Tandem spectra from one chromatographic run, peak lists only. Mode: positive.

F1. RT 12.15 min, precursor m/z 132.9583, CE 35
119.0195; 408
105.0702; 45
105.0038; 820
101.0088; 153
91.0245; 78
86.9932; 999
73.0653; 204
68.9826; 573

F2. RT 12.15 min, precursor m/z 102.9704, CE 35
93.1487; 806
73.4485; 853
68.1033; 812
60.8124; 999
59.1066; 779
58.8872; 898
58.4823; 801
55.7096; 839
51.0631; 918

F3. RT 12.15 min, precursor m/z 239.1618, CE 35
239.1628; 999
181.0160; 106
95.0860; 140
80.8858; 117

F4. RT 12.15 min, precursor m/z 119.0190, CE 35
113.2996; 873
106.8953; 852
105.0032; 984
100.2134; 834
99.2452; 910
69.7835; 908
67.2737; 999
55.7710; 862

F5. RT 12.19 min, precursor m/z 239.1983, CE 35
239.1992; 999
126.0296; 43
99.9687; 44
95.0859; 47
84.9601; 48

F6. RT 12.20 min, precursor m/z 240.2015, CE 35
240.2027; 999
226.9665; 375
158.8262; 395
58.9667; 434

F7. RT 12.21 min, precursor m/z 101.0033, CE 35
99.2061; 190
74.7649; 211
63.5651; 195
61.0453; 182
59.0494; 439
55.2759; 212
55.0546; 999

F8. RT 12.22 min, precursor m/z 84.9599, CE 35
79.9031; 626
77.6536; 597
56.9650; 999
54.7954; 567
53.4901; 534
53.3324; 688

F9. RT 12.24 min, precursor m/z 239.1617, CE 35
239.1628; 999
115.0947; 129
107.8482; 115
52.9990; 99

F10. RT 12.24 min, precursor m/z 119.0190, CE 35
99.9322; 917
92.6483; 964
78.5397; 999
63.8435; 855
58.9630; 849

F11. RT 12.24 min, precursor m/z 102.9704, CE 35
95.7804; 814
79.5873; 999
69.5402; 919
63.0008; 842
61.5502; 727
61.1279; 784
56.0498; 952

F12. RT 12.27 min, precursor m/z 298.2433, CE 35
298.2447; 999
232.1903; 57
145.9753; 65
75.0508; 55
58.0655; 74

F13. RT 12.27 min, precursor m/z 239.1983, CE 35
239.1992; 999
158.0636; 45
95.0856; 54
56.9037; 37

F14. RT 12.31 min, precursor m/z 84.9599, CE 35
81.8123; 807
81.7380; 863
73.0818; 821
60.5632; 869
57.4199; 999
56.9651; 898
55.4725; 897

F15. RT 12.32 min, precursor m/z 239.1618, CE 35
239.1629; 999
160.9211; 129
146.1230; 130
73.8979; 129
73.0470; 110
67.0974; 122
58.9785; 117

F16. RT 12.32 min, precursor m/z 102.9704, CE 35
92.9888; 938
60.3788; 999

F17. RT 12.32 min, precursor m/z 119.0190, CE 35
110.3346; 887
97.7952; 898
91.0546; 964
79.5969; 893
70.0413; 887
65.6063; 999
51.7466; 858

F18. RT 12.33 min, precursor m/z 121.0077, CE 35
92.1840; 618
79.6843; 641
70.9807; 635
60.8607; 668
56.9650; 999

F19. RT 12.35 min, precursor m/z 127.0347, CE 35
127.0350; 434
113.0194; 999
109.1014; 588
99.0036; 779
97.0082; 330
81.0703; 295
71.0496; 308
69.0701; 331
67.0546; 410
60.9868; 305

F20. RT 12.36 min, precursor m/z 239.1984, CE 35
239.1992; 999
185.0761; 49
56.0476; 63

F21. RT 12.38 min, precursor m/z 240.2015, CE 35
240.2026; 999
167.1273; 493
68.9221; 457
58.9729; 524

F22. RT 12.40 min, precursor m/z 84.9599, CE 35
61.1432; 999
52.9163; 772

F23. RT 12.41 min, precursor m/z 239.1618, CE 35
239.1632; 999
169.8969; 107
135.9238; 132
69.0700; 117
67.0544; 100

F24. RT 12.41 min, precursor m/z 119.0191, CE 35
98.9121; 768
72.0809; 999
59.0160; 708
56.0454; 755

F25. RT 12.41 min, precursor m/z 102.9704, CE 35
85.0405; 880
65.6188; 999
60.4898; 995
50.0213; 804

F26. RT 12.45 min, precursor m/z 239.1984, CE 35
239.1991; 999
138.8705; 44
64.9260; 42
56.0193; 41

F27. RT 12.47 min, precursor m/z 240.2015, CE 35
240.2025; 999
234.5802; 355
212.7751; 457
152.6683; 355
147.6013; 346
145.2270; 377
124.1523; 378
116.2858; 350
107.8272; 430
55.8050; 370

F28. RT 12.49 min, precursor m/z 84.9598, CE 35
82.3190; 916
65.3160; 973
61.0359; 874
60.7792; 999

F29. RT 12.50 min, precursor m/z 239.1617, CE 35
239.1632; 999
236.1676; 176
186.8746; 173
184.0386; 175
161.1700; 194
81.0703; 176
79.0546; 187

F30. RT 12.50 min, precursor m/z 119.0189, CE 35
91.0548; 999
63.0080; 926
59.0271; 929
58.9789; 989

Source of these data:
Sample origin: Vibrio cholerae
Mass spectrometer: Thermo Fusion Orbitrap
Sample: strain: N16961 background; method: rp pos; material: bacterial cells
Dataset: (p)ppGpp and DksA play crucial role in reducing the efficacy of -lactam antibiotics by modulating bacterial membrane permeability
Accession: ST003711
